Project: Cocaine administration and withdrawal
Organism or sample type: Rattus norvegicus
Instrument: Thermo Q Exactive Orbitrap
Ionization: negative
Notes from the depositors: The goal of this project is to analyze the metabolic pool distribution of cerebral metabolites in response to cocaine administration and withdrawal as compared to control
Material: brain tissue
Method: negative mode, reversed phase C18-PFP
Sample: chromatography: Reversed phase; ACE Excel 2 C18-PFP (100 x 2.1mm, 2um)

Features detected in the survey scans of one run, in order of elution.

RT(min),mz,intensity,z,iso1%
4.07,413.4,5.5e3,-,-
4.07,733.4,5.5e3,-,-
4.08,155.2,1.7e4,-,-
4.08,738.7,7.6e3,-,-
4.08,734.0,7.4e3,-,-
4.08,460.9,5.7e3,-,-
4.08,984.5,1.4e4,1,58
4.08,410.2,1.1e4,-,-
4.09,271.2,1.6e4,1,24
4.09,828.5,9.9e3,-,-
4.09,145.0,8.7e3,-,-
4.09,313.2,8.6e3,-,-
4.10,552.4,1.1e4,-,-
4.10,828.8,9.0e3,-,-
4.10,529.2,5.6e3,-,-
4.11,531.3,3.0e4,1,33
4.11,401.4,1.2e4,-,-
4.11,614.8,1.1e4,-,-
4.11,321.2,9.8e3,-,-
4.11,829.4,8.4e3,-,-
4.11,458.3,6.9e3,1,47
4.11,399.3,6.3e3,-,-
4.11,274.1,2.5e4,1,15
4.11,143.1,2.2e4,-,-
4.12,592.9,1.2e4,-,-
4.12,767.4,5.5e3,-,-
4.13,141.1,2.1e4,-,-
4.13,305.2,1.7e4,-,-
4.13,930.1,1.2e4,-,-
4.13,838.8,1.2e4,-,-
4.13,442.3,9.6e3,-,-
4.13,638.2,5.6e3,-,-
4.14,296.6,2.2e4,1,30
4.14,616.2,1.7e4,1,27
4.14,700.6,1.3e4,1,58
4.14,294.2,6.9e3,-,-
4.14,544.6,6.6e3,-,-
4.14,906.4,6.3e3,-,-
4.14,664.5,5.9e3,-,-
4.14,362.3,5.5e3,-,-
4.15,768.4,7.8e3,1,38
4.15,197.1,7.1e3,-,-
4.15,681.5,5.5e3,-,-
4.15,469.3,5.4e3,-,-
4.15,410.3,2.2e4,1,26
4.15,557.3,7.1e3,1,45
4.16,253.2,7.7e3,-,-
4.16,905.9,6.2e3,1,89
4.18,196.2,2.9e4,-,-
4.18,415.2,2.2e4,1,24
4.18,250.7,1.4e4,-,-
4.18,466.3,1.2e4,1,32
4.18,502.3,9.0e3,1,53
4.18,524.2,7.1e3,-,-
4.18,589.3,6.5e3,1,45
4.18,481.0,5.6e3,-,-
4.18,791.3,2.2e4,1,20
4.18,281.2,1.4e4,-,-
4.18,528.4,7.3e3,-,-
4.20,828.7,9.1e3,-,-
4.20,257.2,8.0e3,-,-
4.20,539.3,7.5e3,-,-
4.20,235.3,6.3e3,-,-
4.21,471.4,2.6e4,1,32
4.21,385.1,1.6e4,1,25
4.21,493.4,8.7e3,-,-
4.22,468.3,6.1e3,-,-
4.22,355.2,5.8e3,-,-
4.23,596.3,7.8e3,1,60
4.23,307.2,6.8e3,-,-
4.24,414.3,3.3e4,-,-
4.24,206.9,6.3e3,1,22
4.24,436.3,6.1e3,-,-
4.25,417.3,6.1e3,-,-
4.26,676.7,1.3e4,-,-
4.26,413.2,1.2e4,-,-
4.26,603.3,6.9e3,-,-
4.26,947.8,5.7e3,-,-
4.27,281.1,2.4e4,1,18
4.27,431.3,1.4e4,1,34
4.28,986.8,1.6e4,1,25
4.28,393.3,9.8e3,-,-
4.28,378.2,5.5e3,-,-
4.29,434.1,2.1e4,1,22
4.29,549.3,1.4e4,-,-
4.29,456.2,8.3e3,1,48
4.30,549.4,3.2e4,1,45
4.30,274.3,5.6e3,-,-
4.31,283.2,1.5e4,-,-
4.31,471.4,1.2e4,-,-
4.31,347.3,1.1e4,-,-
4.31,524.1,6.4e3,-,-
4.31,502.2,5.4e3,-,-
4.32,299.1,9.8e3,-,-
4.32,539.3,7.5e3,-,-
4.34,395.3,2.3e4,1,24
4.34,487.3,1.1e4,1,30
4.34,314.1,9.6e3,-,-
4.34,423.3,1.9e4,1,27
4.34,414.3,1.1e4,-,-
